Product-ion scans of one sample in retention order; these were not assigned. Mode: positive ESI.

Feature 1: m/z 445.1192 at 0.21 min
strong (>30%): 341.2312 429.0881
medium (5-30%): 120.1260 130.1075 143.0201 168.1217 177.9012 184.1161 193.7767 193.8016 193.8545 193.8993 193.9218 194.0044 320.2640 320.3392 320.3955 341.0157 341.3401 343.0960 348.9194 384.7553 394.9547

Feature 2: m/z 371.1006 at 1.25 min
strong (>30%): 341.2560 355.0693
medium (5-30%): 92.8630 92.8759 92.8874 92.9072 92.9125 92.9327 92.9403 92.9658 94.9577 143.0249 193.8196 193.8375 279.2079 320.0382 320.1074 341.3141 341.3662 343.0990
weak (<5%): 138.9421 206.8619 274.8654

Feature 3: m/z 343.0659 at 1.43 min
strong (>30%): 167.0311 341.2527
medium (5-30%): 92.8738 92.8990 92.9057 143.0320 193.7911 193.8175 199.0212 262.7054 320.0645 320.2519 325.0771 326.0871 341.1947 341.3641
weak (<5%): 80.0524 92.8832 193.8686 242.0401 268.7176 283.7867 283.8716 330.1462

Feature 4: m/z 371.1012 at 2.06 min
strong (>30%): 341.2226 355.0695
medium (5-30%): 92.8744 92.9001 92.9127 92.9265 92.9527 95.0646 143.0234 173.0567 193.7964 193.8242 234.8638 271.7463 320.1130 320.1736 320.2817 343.0158 343.0966
weak (<5%): 162.0907 193.8069 280.2651 281.9042 316.1109

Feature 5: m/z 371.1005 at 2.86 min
strong (>30%): 341.2316 355.0695
medium (5-30%): 92.8595 92.8675 92.8770 92.8851 92.8939 92.9034 92.9108 92.9204 94.9560 143.0210 144.8405 168.1226 193.7910 193.8432 292.8063 319.9861 320.1980 320.3186 341.3381 343.1052 348.8995 353.1726

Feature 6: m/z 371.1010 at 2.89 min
strong (>30%): 341.2063 355.0691
medium (5-30%): 92.8724 92.8813 92.8973 92.8995 143.0064 143.0222 168.1241 193.8222 270.2277 278.7522 319.9644 320.0883 343.1069 348.8988 352.9525 353.0235
weak (<5%): 287.0759 319.8959 341.0988

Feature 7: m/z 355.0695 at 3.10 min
strong (>30%): 266.9988 285.0089 341.2756
medium (5-30%): 92.8604 92.8737 92.8867 143.0079 170.9555 173.0387 193.7775 193.8588 230.7893 268.9807 320.0227 320.1118 339.0476 341.2211 341.3842 343.1151 353.1384

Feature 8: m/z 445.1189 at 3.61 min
strong (>30%): 341.2512 429.0885
medium (5-30%): 143.0190 193.8046 193.8240 226.2287 319.9938 341.0175 343.1034 343.1412 348.9026 352.9774 359.0323 382.2124
weak (<5%): 138.9451 143.0082 242.2732 270.1422 319.8316 397.1744

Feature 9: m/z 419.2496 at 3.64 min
strong (>30%): 210.1282
medium (5-30%): 191.0889 192.0953 193.1016
weak (<5%): 341.2548

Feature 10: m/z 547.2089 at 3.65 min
strong (>30%): 338.0866 341.2386
medium (5-30%): 142.8800 143.0164 192.0968 193.7663 210.1277 211.0548 282.1002 319.8446 319.9618 320.0205 341.1806 341.2915 343.1070 348.8911 378.7999 464.1798 467.0067 474.8746 500.4669 541.7359 545.5309

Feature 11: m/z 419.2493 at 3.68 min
strong (>30%): 210.1282
medium (5-30%): 191.0885 192.0953 193.1017 341.2518

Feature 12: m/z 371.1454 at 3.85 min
strong (>30%): 132.0440 150.0547 326.0866 341.3145 355.0695
medium (5-30%): 92.8667 92.8772 92.9023 120.0965 156.8654 168.1245 188.9028 193.8398 270.2242 319.9648 320.1090 320.1691 320.3273 341.2013 341.2734 343.1059 348.8882 352.9521

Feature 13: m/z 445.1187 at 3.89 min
strong (>30%): 341.3029 429.0879
medium (5-30%): 120.1046 123.0486 137.1256 143.0187 157.0688 168.1296 193.8248 193.8823 241.0994 259.0288 319.9362 320.1389 341.1696 341.2675 341.3334 343.1216 359.0302 370.1974 383.8433 409.4410 412.9887

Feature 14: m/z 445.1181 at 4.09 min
strong (>30%): 341.2700 429.0885
medium (5-30%): 143.0233 151.1745 168.1290 193.7673 193.7861 278.9915 280.0005 319.8307 320.0020 320.2033 341.0143 341.1634 341.2245 341.3770 343.1175 348.9250 394.9001

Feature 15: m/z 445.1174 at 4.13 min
strong (>30%): 341.2609 429.0875
medium (5-30%): 136.0808 143.0155 164.9306 168.1250 226.9039 274.7771 299.2009 319.9101 319.9988 320.0784 341.1544 343.1089 353.1497 359.0355

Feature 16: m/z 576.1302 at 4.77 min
strong (>30%): 341.2675 397.0703
medium (5-30%): 168.1212 193.7748 319.8174 343.1002 348.9055 466.9979 474.9060 571.6456 571.7427 571.9551 572.0583 572.1418
weak (<5%): 191.7836 193.8301 319.9766 357.9428 381.0398

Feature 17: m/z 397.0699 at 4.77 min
strong (>30%): 218.0123 236.0227 309.0910 327.1016 353.0808
medium (5-30%): 143.0272 174.0225 192.0332 193.7777 340.0490 341.2517 343.1055 379.0602
weak (<5%): 156.9724 307.6668 320.1115 341.1438 341.2867 341.3533 353.1911

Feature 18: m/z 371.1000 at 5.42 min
strong (>30%): 195.0649 341.3037 355.0682
medium (5-30%): 92.8748 92.9803 143.0219 156.9662 262.7058 295.0336 319.9018 320.0286 341.4142 343.1221 348.9009

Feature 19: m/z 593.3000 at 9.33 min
strong (>30%): 392.1994 548.2410
medium (5-30%): 341.3074 341.3449 436.1893 467.0358 572.0385
weak (<5%): 262.7071 341.3835 343.1294 504.2498

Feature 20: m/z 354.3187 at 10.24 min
strong (>30%): 331.3023 341.3890
medium (5-30%): 92.8914 111.9014 143.0215 168.1233 182.1350 223.8107 227.9453 257.8668 274.1441 313.2920 319.7427 319.7957 319.9136 320.0735 332.0413 341.2940 341.3451 343.0245 343.1105 348.9229

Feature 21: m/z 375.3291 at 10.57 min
strong (>30%): 313.2367 341.3854
medium (5-30%): 143.0174 168.1278 211.2054 249.0031 319.6603 341.2663 343.1151 353.1640
weak (<5%): 113.8543 174.9733 216.8411 319.7478 319.8299 348.9066

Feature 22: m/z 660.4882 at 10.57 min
strong (>30%): 341.4067 643.4626
medium (5-30%): 260.2762 319.6587 319.7866 343.1137 348.9126 383.8499 393.7599 420.0449 467.0128 474.9113 494.1699 572.0608 626.5538 626.7151

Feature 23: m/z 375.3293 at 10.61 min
strong (>30%): 313.2373 341.3883
medium (5-30%): 143.0250 163.8069 193.2345 211.2048 343.1194 348.9201
weak (<5%): 139.9706 170.9722 262.7585 278.8034 319.8182 341.2755

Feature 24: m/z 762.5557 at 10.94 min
strong (>30%): 341.3971 572.0746 672.4932 745.5304
medium (5-30%): 240.9293 279.8200 281.1148 285.0594 287.2541 319.6854 319.8138 319.8356 343.1098 406.3011 467.0106 474.9241 626.5555 626.8597 683.8820 706.4843

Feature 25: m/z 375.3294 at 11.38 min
strong (>30%): 313.2366 341.3923
medium (5-30%): 132.0193 143.0211 159.9947 191.7724 211.2056 240.7663 250.2670 283.1035 343.1210 348.9059 368.9437
weak (<5%): 185.1406

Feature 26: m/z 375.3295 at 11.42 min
strong (>30%): 313.2372 341.3892
medium (5-30%): 94.9495 143.0116 161.1398 168.1282 173.0416 199.2168 202.9243 211.2054 298.9075 319.7024 319.7889 341.3296 343.1156 348.9083

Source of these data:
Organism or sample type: Homo sapiens
Instrument: LTQ Orbitrap
Sample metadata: treatment: bilberry (Vaccinium myrtillus) supplement; time: 240 min; material: urine; method: positive ionization, DDA, LTQ Orbitrap
Dataset: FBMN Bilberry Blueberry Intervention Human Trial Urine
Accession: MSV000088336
